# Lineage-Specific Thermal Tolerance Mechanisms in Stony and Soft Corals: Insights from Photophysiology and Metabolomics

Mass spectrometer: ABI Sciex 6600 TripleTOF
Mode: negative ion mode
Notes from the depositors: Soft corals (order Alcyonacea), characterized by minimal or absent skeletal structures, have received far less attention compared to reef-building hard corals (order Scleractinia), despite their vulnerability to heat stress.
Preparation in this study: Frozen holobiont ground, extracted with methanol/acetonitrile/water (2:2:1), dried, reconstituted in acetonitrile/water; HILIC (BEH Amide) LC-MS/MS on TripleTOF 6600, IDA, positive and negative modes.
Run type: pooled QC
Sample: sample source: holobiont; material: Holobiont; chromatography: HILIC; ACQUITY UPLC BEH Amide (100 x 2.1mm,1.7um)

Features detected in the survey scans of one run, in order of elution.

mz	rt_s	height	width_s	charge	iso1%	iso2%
148.040	78	7.2e5	8	-	-	-
125.036	79	1.0e7	6	-	-	-
678.444	79	4.3e6	10	1	44	-
431.167	79	2.9e6	15	-	-	-
504.347	79	1.0e6	6	-	-	-
188.021	79	9.0e5	32	-	-	-
219.041	79	6.8e5	7	-	-	-
560.417	80	2.6e6	13	1	33	-
717.386	80	2.0e6	9	-	-	-
690.444	80	1.3e6	6	-	-	-
637.429	80	1.2e6	13	-	-	-
735.437	80	7.2e5	7	-	-	-
122.025	80	1.6e7	22	-	-	-
737.452	80	7.3e6	15	1	47	-
113.058	80	1.7e6	16	-	-	-
278.053	80	1.4e6	15	-	-	-
426.342	80	9.6e5	18	-	-	-
306.083	81	1.5e7	20	-	-	-
288.073	81	7.2e6	20	1	15	-
609.350	81	1.3e6	18	-	-	-
436.274	81	1.1e6	13	-	-	-
486.250	81	9.3e5	7	-	-	-
312.084	81	6.8e5	9	-	-	-
394.126	82	4.9e6	13	-	-	-
662.413	82	3.7e6	11	-	-	-
525.238	82	3.4e6	20	-	-	-
609.397	82	2.4e6	10	-	-	-
988.616	82	1.1e6	16	1	75	-
676.429	82	9.5e5	5	-	-	-
91.013	82	8.7e5	13	-	-	-
177.031	82	8.5e5	34	-	-	-
572.417	82	8.1e5	5	-	-	-
86.001	82	8.1e5	9	-	-	-
680.514	82	7.7e5	17	-	-	-
129.989	82	7.4e5	5	-	-	-
544.256	82	6.7e5	7	-	-	-
155.046	82	1.1e7	17	1	7	-
195.103	82	5.9e6	13	1	17	-
582.379	82	2.2e6	11	1	33	35
153.067	82	1.2e6	15	-	-	-
193.026	82	1.0e6	6	-	-	-
222.052	82	1.0e6	18	-	-	-
865.512	82	8.0e5	6	-	-	-
132.020	82	7.9e5	7	-	-	-
117.029	82	7.3e5	15	-	-	-
91.030	83	6.2e6	8	-	-	-
627.303	83	5.6e6	15	1	33	-
629.318	83	2.2e6	19	1	38	-
93.021	83	2.2e6	52	-	-	-
271.207	83	1.0e6	7	-	-	-
182.997	83	9.9e5	7	-	-	-
545.254	83	8.5e5	7	-	-	-
656.231	83	7.5e5	16	-	-	-
227.032	83	7.2e5	5	-	-	-
333.207	84	7.3e6	7	1	21	-
1073.568	84	3.4e6	15	1	54	27
1071.554	84	3.2e6	15	1	61	-
315.197	84	2.7e6	7	-	-	-
666.435	84	1.7e6	9	-	-	-
229.181	84	1.2e6	3	-	-	-
377.077	84	1.2e6	7	-	-	-
495.101	84	8.9e5	9	-	-	-
545.390	84	7.4e5	5	-	-	-
395.129	84	9.5e5	11	-	-	-
400.100	84	8.2e5	5	-	-	-
1050.573	84	7.6e5	9	-	-	-
553.143	84	7.4e5	9	-	-	-
863.488	84	7.1e5	5	-	-	-
114.010	85	1.8e6	11	-	-	-
663.416	85	1.5e6	13	-	-	-
136.005	85	1.3e6	21	-	-	-
189.031	85	1.0e6	18	-	-	-
140.026	85	9.5e5	7	-	-	-
308.973	85	9.5e5	11	-	-	-
287.165	85	9.3e5	8	-	-	-
569.284	85	8.8e5	11	-	-	-
229.047	86	8.0e6	9	1	10	-
129.019	86	6.7e6	16	-	-	-
91.030	86	6.3e6	3	-	-	-
184.025	86	3.7e6	12	-	-	-
192.042	86	1.5e6	19	-	-	-
512.128	86	1.5e6	7	-	-	-
914.580	86	8.9e5	5	-	-	-
144.057	86	8.9e5	28	-	-	-
615.180	86	8.0e5	10	-	-	-
181.016	86	7.6e5	10	-	-	-
347.073	86	1.5e7	10	1	12	-
351.218	86	1.3e7	10	1	24	-
868.579	86	1.0e7	7	1	56	22
292.042	86	9.8e6	11	1	11	-
393.072	86	7.3e6	12	-	-	-
202.036	86	5.5e6	10	-	-	-
265.023	86	3.6e6	15	-	-	-
353.030	86	3.0e6	10	-	-	-
158.046	86	2.8e6	12	-	-	-
141.031	86	2.7e6	13	-	-	-
85.029	86	1.7e6	7	-	-	-
328.079	86	1.5e6	8	-	-	-
112.004	86	1.5e6	13	-	-	-
179.046	86	1.2e6	19	-	-	-
194.057	86	1.1e6	11	-	-	-
320.063	86	9.6e5	11	-	-	-
788.529	86	7.6e5	5	-	-	-
1047.553	87	2.3e6	14	1	71	-
1045.538	87	1.9e6	12	1	53	-
504.347	87	1.5e6	4	-	-	-
786.531	87	1.5e6	7	-	-	-
813.550	87	1.1e6	7	-	-	-
310.971	87	1.0e6	13	-	-	-
492.144	87	8.4e5	11	-	-	-
206.046	87	8.4e5	36	-	-	-
154.051	87	8.0e5	20	-	-	-
738.548	87	7.0e5	7	-	-	-
567.159	88	1.7e6	9	-	-	-
167.046	88	1.3e6	17	-	-	-
144.020	88	7.0e5	16	-	-	-
531.357	88	7.2e6	17	1	35	-
854.564	88	5.1e6	7	1	54	25
393.301	88	3.4e6	6	-	-	-
307.086	88	2.1e6	18	-	-	-
183.041	88	1.8e6	18	-	-	-
650.413	88	1.2e6	9	-	-	-
394.076	88	1.2e6	11	-	-	-
500.116	88	7.1e5	7	-	-	-
113.015	88	7.0e5	8	-	-	-
736.539	89	4.0e6	10	1	47	-
404.120	89	1.3e6	9	-	-	-
305.071	89	1.1e6	7	-	-	-
267.020	89	1.1e6	11	-	-	-
681.350	89	8.3e5	5	-	-	-
261.186	89	8.3e5	3	-	-	-
772.515	89	7.3e5	3	-	-	-
486.250	89	7.0e5	12	-	-	-
912.634	90	5.3e6	14	1	60	25
490.332	90	1.8e6	13	-	-	-
278.078	90	1.3e6	19	-	-	-
209.021	90	1.1e6	25	-	-	-
306.179	90	1.1e6	19	-	-	-
899.624	90	9.5e5	7	-	-	-
277.057	90	8.2e5	5	-	-	-
517.342	90	6.6e6	15	1	37	-
327.233	90	8.0e5	13	-	-	-
197.082	91	4.3e6	7	-	-	-
629.196	91	3.5e6	11	-	-	-
447.135	91	3.5e6	13	-	-	-
151.040	91	3.1e6	7	-	-	-
249.037	91	2.5e6	14	-	-	-
198.006	91	1.7e6	63	-	-	-
80.014	91	1.6e6	16	-	-	-
951.572	91	1.2e6	19	-	-	-
779.583	91	8.6e5	6	-	-	-
99.926	91	8.6e5	33	-	-	-
182.010	91	7.9e5	12	-	-	-
884.604	91	7.7e5	6	-	-	-
200.057	92	8.5e6	17	1	10	-
733.380	92	3.0e6	13	1	39	-
421.273	92	3.0e6	7	-	-	-
138.003	92	3.0e6	16	-	-	-
114.934	92	2.6e6	57	-	-	-
169.062	92	2.1e6	23	-	-	-
380.110	92	1.9e6	17	-	-	-
85.007	92	1.7e6	21	-	-	-
668.414	92	1.0e6	11	-	-	-
722.522	92	8.6e5	4	-	-	-
86.001	92	8.4e5	3	-	-	-
350.206	92	7.9e5	7	-	-	-
187.026	92	7.5e5	13	-	-	-
538.270	92	7.4e5	11	-	-	-
137.036	92	1.2e7	11	1	7	-
250.072	92	4.3e6	17	-	-	-
169.087	92	1.7e6	8	-	-	-
319.067	92	1.2e6	5	-	-	-
488.315	92	1.0e6	10	-	-	-
366.094	92	9.7e5	8	-	-	-
97.004	92	8.5e5	24	-	-	-
303.160	92	7.5e5	9	-	-	-
109.942	92	7.4e5	5	-	-	-
200.986	92	6.9e5	5	-	-	-
613.200	92	6.7e5	5	-	-	-
80.965	93	6.3e6	16	-	-	-
566.347	93	1.7e6	8	-	-	-
177.041	93	1.7e6	8	-	-	-
603.252	93	1.5e6	16	-	-	-
271.057	93	1.3e6	21	-	-	-
281.176	93	1.3e6	16	-	-	-
283.192	93	1.2e6	19	-	-	-
463.303	93	9.5e5	20	-	-	-
781.279	93	8.4e5	10	-	-	-
366.131	93	7.0e5	5	-	-	-
953.527	93	6.7e5	7	-	-	-
85.029	94	2.3e6	13	-	-	-
183.103	94	1.5e6	5	-	-	-
123.020	94	1.4e6	15	-	-	-
261.099	94	1.2e6	17	-	-	-
630.199	94	1.1e6	9	-	-	-
1070.561	94	1.0e6	39	-	-	-
958.633	94	1.0e6	11	-	-	-
85.001	94	9.7e5	37	-	-	-
341.085	94	8.9e5	15	-	-	-
199.062	94	8.1e5	13	-	-	-
